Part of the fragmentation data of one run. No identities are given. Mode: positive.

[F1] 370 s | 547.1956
545.516 30
545.451 48
483.351 49
482.353 100
481.747 15
481.370 44
474.882 16
458.303 42
452.297 33
428.002 33
424.874 57
422.272 60
419.287 40
393.891 63
390.226 49
390.116 37
377.210 41
373.296 42
371.272 40
345.253 52
329.322 29
307.052 60
300.012 34
279.215 18
230.021 55
205.106 53
181.970 7
136.049 37

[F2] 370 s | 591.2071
589.591 31
572.272 39
567.306 48
556.022 53
545.525 56
541.326 68
540.293 35
533.463 44
486.315 44
482.377 53
440.253 38
440.187 35
385.209 44
384.314 69
371.292 69
361.261 66
345.930 21
327.194 53
322.963 45
311.220 52
297.977 100
232.145 72
206.840 53
199.191 46
137.098 41
135.122 56

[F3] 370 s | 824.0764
820.875 10
611.350 10
567.325 10
525.356 10
505.267 12
500.343 9
495.914 10
490.887 14
484.356 16
483.356 36
483.133 11
482.351 100
478.359 9
468.488 10
379.250 10
371.276 22
367.294 15
366.238 22
365.313 9
365.248 50
363.383 12
362.969 16
361.348 12
359.893 10
343.037 13
335.000 12
334.020 12
305.178 15
289.056 11
281.081 11
243.176 10
214.001 15
195.854 11
189.971 12
159.008 11
108.000 11

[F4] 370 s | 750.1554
746.199 26
714.989 29
712.614 31
711.602 37
710.611 29
710.570 33
709.873 29
709.597 62
696.559 34
695.562 23
693.558 28
662.660 35
653.515 97
586.931 31
505.347 35
490.309 42
483.355 84
483.238 29
482.350 100
478.955 21
466.325 36
461.367 32
423.267 24
394.452 41
383.265 28
371.276 26
365.256 23
356.062 25
338.191 23
332.244 38
313.264 40
307.010 31
296.293 46
187.864 54
130.032 22
123.068 38

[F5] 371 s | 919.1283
462.511 6
461.508 31
460.505 100
380.363 2
379.360 9
378.375 5
362.342 1
361.340 6
360.354 5
352.353 3
351.349 16
334.329 4
333.326 17
302.290 3

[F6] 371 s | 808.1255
795.436 3
733.887 3
612.513 4
588.443 3
553.500 4
500.518 6
484.497 3
484.117 3
483.502 41
482.699 4
482.499 100
482.332 3
481.995 3
481.003 3
474.784 3
467.482 4
461.502 6
460.500 15
452.428 3
399.814 3
379.359 5
364.348 4
360.358 3
352.435 4
351.350 3
349.295 3
333.336 4
332.022 3
318.279 4
312.387 4
303.302 3
302.284 3
268.895 3
217.063 4
214.758 3
192.151 4

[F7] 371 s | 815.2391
811.593 25
722.814 38
719.804 28
714.308 36
712.202 23
636.683 29
629.580 26
579.552 26
507.603 28
504.473 23
500.505 33
485.501 26
484.512 35
483.502 91
482.498 61
462.535 33
461.516 42
460.502 76
437.035 34
433.434 40
432.805 28
423.183 43
421.477 32
379.366 32
375.371 33
358.316 46
357.365 100
334.414 22
333.315 31
329.293 49
318.782 32
243.260 50
237.255 37
229.267 33
221.070 55
199.216 49

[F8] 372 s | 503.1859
489.001 12
485.652 60
479.485 63
461.461 70
461.235 42
453.405 67
439.415 37
438.397 44
437.447 63
433.455 44
410.405 61
403.805 35
371.382 100
365.383 88
365.322 93
361.356 39
360.346 26
355.330 35
333.177 58
301.284 91
297.292 63
289.266 46
286.156 58
250.199 68
246.250 25
233.164 18
205.178 77
180.018 9
179.164 88
148.046 51
134.055 70
130.134 9

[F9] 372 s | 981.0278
901.778 12
812.637 14
565.513 18
553.473 17
552.490 19
551.488 46
550.483 36
543.489 22
542.494 70
541.485 35
540.488 100
540.417 15
538.475 13
528.519 13
523.459 23
522.163 13
520.499 18
520.441 12
519.568 14
484.497 13
483.504 14
476.743 13
475.505 12
461.526 12
460.505 24
451.381 14
442.334 19
440.331 28
431.910 17
387.373 14
372.380 16
371.386 15
371.359 12
351.341 20
262.886 14
175.139 12

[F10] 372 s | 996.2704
864.881 6
770.579 6
768.475 6
723.505 6
560.487 7
552.522 7
537.722 15
524.449 6
523.529 8
514.394 9
502.494 7
500.519 6
484.498 10
483.502 46
482.497 100
479.742 9
475.947 6
462.514 5
460.500 10
459.919 6
457.156 6
435.206 7
425.216 5
419.403 6
403.165 10
371.393 6
370.389 7
305.758 7
297.268 6
295.099 7
287.016 6
286.267 8
277.082 6
227.090 8
212.212 5
192.148 6

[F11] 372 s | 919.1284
462.367 5
461.367 30
460.363 100
380.247 2
379.244 12
378.262 4
362.232 1
361.229 6
360.241 5
352.245 4
351.239 15
334.226 3
333.224 14
303.197 1
302.197 3

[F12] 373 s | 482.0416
480.363 38
468.733 48
467.314 53
466.316 42
461.328 60
453.298 69
452.299 52
451.695 45
448.292 100
436.431 38
436.300 40
431.240 42
425.307 44
421.297 42
415.213 44
408.285 40
402.294 38
395.294 58
383.943 42
383.896 55
371.751 63
371.264 65
367.183 40
367.072 43
357.235 43
349.225 42
333.231 45
311.339 42
308.277 53
294.110 48
289.245 47
280.211 55
231.133 59
219.136 52
162.151 47
115.899 48

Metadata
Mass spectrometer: maXis
Run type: standard
Material: natural product library compound MLS001140583
Method: Bruker maXis qTOF, positive ESI, C18 reversed phase LC-MS/MS
Data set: NIH Natural Products Library
